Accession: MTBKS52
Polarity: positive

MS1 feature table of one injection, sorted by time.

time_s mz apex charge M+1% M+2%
118 252.082 1.3e1 - - -
118 914.285 1.7e1 - - -
118 306.040 8.4e0 - - -
119 219.137 4.1e1 - - -
119 130.970 2.2e1 - - -
119 643.174 1.1e1 - - -
120 175.117 8.6e0 - - -
120 120.079 8.1e0 - - -
120 128.952 2.2e1 - - -
120 130.965 2.0e1 - - -
121 285.103 1.4e1 - - -
122 258.150 3.8e1 - - -
122 116.072 3.4e1 - - -
122 141.055 1.1e1 - - -
123 319.119 1.0e1 - - -
123 435.211 1.5e1 - - -
124 114.973 1.1e1 - - -
124 235.968 6.9e0 - - -
125 307.089 1.0e1 - - -
125 130.055 9.4e0 - - -
126 241.158 3.3e1 - - -
126 209.060 8.6e0 - - -
126 261.152 4.3e1 - - -
126 275.990 7.1e0 - - -
127 113.965 4.4e1 - - -
127 189.963 1.2e1 - - -
130 114.056 1.0e1 - - -
131 574.124 1.7e1 - - -
131 145.929 7.5e0 - - -
131 100.510 7.0e0 - - -
131 221.097 2.2e1 - - -
131 175.086 1.3e1 - - -
131 569.149 9.1e0 - - -
132 130.967 3.4e1 - - -
132 111.019 1.2e1 - - -
132 102.091 7.1e0 - - -
133 128.956 2.9e1 - - -
133 143.962 1.2e1 - - -
133 415.117 1.3e1 - - -
133 130.054 9.1e0 - - -
134 150.060 1.5e1 - - -
134 395.179 1.0e1 - - -
134 464.085 2.0e1 - - -
134 120.078 9.1e0 - - -
135 201.130 1.1e1 - - -
135 111.980 7.8e0 - - -
136 351.106 5.3e1 - - -
136 151.097 3.2e1 - - -
136 355.159 1.4e1 - - -
136 193.102 1.1e1 - - -
136 112.963 9.4e0 - - -
136 348.063 8.1e0 - - -
137 296.126 2.9e1 - - -
137 239.109 2.0e1 - - -
138 206.054 2.2e1 - - -
139 356.029 1.8e1 - - -
139 145.933 1.3e1 - - -
139 109.032 1.2e1 - - -
139 189.127 4.4e1 - - -
139 140.051 1.0e1 - - -
140 111.019 1.3e1 - - -
140 114.973 1.2e1 - - -
140 127.043 8.1e0 - - -
140 283.133 4.4e1 - - -
140 111.985 9.0e0 - - -
141 114.968 1.2e1 - - -
141 271.074 1.3e1 - - -
141 145.959 7.1e0 - - -
142 215.141 2.5e1 - - -
142 130.970 3.0e1 - - -
142 314.193 3.0e1 - - -
142 126.964 7.1e0 - - -
143 162.028 1.0e1 - - -
144 171.032 1.2e1 - - -
144 112.964 7.1e0 - - -
145 305.126 5.1e1 - - -
145 113.967 3.8e1 - - -
146 187.061 2.0e1 - - -
146 110.020 9.0e0 - - -
147 111.024 1.8e1 - - -
148 138.059 2.1e1 - - -
148 130.969 3.3e1 - - -
148 118.084 6.6e0 - - -
149 154.999 8.1e0 - - -
150 116.071 5.0e1 - - -
150 189.957 2.0e1 - - -
151 171.029 1.2e1 - - -
152 505.095 7.1e0 - - -
153 131.052 4.8e1 - - -
153 322.224 7.1e0 - - -
153 436.161 1.3e1 - - -
155 100.508 8.1e0 - - -
155 113.965 3.5e1 - - -
156 128.953 3.8e1 - - -
156 141.961 4.3e1 - - -
156 369.099 2.2e1 - - -
158 215.148 8.6e0 - - -
158 385.119 5.2e1 - - -
158 252.077 3.3e1 - - -
158 317.189 2.3e1 - - -
159 227.109 2.5e1 - - -
159 114.971 1.4e1 - - -
159 423.169 7.1e0 - - -
159 111.971 6.6e0 - - -
160 382.177 2.9e1 - - -
160 139.041 1.7e1 - - -
160 111.019 1.5e1 - - -
161 128.954 3.4e1 - - -
161 130.966 3.0e1 - - -
161 449.236 1.2e1 - - -
162 422.166 3.3e1 - - -
162 184.106 1.8e1 - - -
163 111.984 9.1e0 - - -
164 339.103 1.0e1 - - -
164 130.970 3.7e1 - - -
164 112.080 8.1e0 - - -
165 111.023 1.7e1 - - -
166 156.968 7.1e0 - - -
166 331.002 4.6e1 - - -
166 185.131 1.6e1 - - -
167 516.233 1.6e1 - - -
167 158.085 1.6e1 - - -
168 158.004 1.6e1 - - -
170 177.056 1.5e1 - - -
170 389.198 6.1e0 - - -
170 111.019 1.6e1 - - -
171 132.102 2.2e1 - - -
172 189.126 5.1e1 - - -
174 141.963 3.4e1 - - -
178 113.967 4.5e1 - - -
179 473.258 9.8e0 - - -
179 358.185 1.3e1 - - -
180 704.192 2.6e1 - - -
181 320.189 1.0e1 - - -
181 115.964 9.1e0 - - -
181 239.148 1.2e1 - - -
181 114.971 9.1e0 - - -
182 111.023 1.9e1 - - -
183 154.996 9.1e0 - - -
184 916.255 3.2e1 - - -
184 206.048 3.2e1 - - -
184 151.035 1.1e1 - - -
185 186.957 2.1e1 - - -
187 116.069 1.6e1 - - -
187 113.965 4.5e1 - - -
187 130.970 3.7e1 - - -
187 115.972 8.1e0 - - -
188 100.509 7.1e0 - - -
189 230.169 1.5e1 - - -
190 111.985 9.1e0 - - -
191 111.023 2.0e1 - - -
191 154.995 7.1e0 - - -
192 483.057 4.8e1 - - -
192 141.961 3.4e1 - - -
193 207.070 4.5e1 - - -
193 127.042 1.2e1 - - -
194 309.176 1.8e1 - - -
194 177.056 1.4e1 - - -
194 158.088 1.3e1 - - -
194 599.166 5.0e1 - - -
194 302.130 4.4e1 - - -
194 237.128 3.7e1 - - -
195 140.078 2.0e1 - - -
195 417.234 8.1e0 - - -
195 115.966 9.1e0 - - -
196 158.000 2.1e1 - - -
196 596.133 2.0e1 - - -
196 102.090 8.5e0 - - -
196 102.012 7.1e0 - - -
197 111.983 1.4e1 - - -
198 114.977 9.1e0 - - -
198 175.107 7.1e0 - - -
199 383.104 4.0e1 - - -
199 169.053 2.7e1 - - -
199 195.067 1.6e1 - - -
199 402.127 6.5e0 - - -
200 446.205 1.2e1 - - -
200 757.228 2.7e1 - - -
200 111.021 2.1e1 - - -
200 188.076 8.0e0 - - -
201 209.157 3.4e1 - - -
201 145.934 1.0e1 - - -
201 115.966 9.5e0 - - -
202 417.243 1.3e1 - - -
202 600.179 2.8e1 - - -
202 114.094 2.6e1 - - -
203 743.200 2.9e1 - - -
203 744.217 1.4e1 - - -
203 333.162 1.0e1 - - -
204 552.265 2.3e1 - - -
204 130.968 4.1e1 - - -
204 328.217 6.9e0 - - -
205 128.952 2.7e1 - - -
207 259.114 2.9e1 - - -
207 114.977 1.6e1 - - -
208 102.092 8.1e0 - - -
208 693.076 3.7e1 - - -
208 197.081 3.0e1 - - -
209 583.175 5.3e1 - - -
209 128.954 3.6e1 - - -
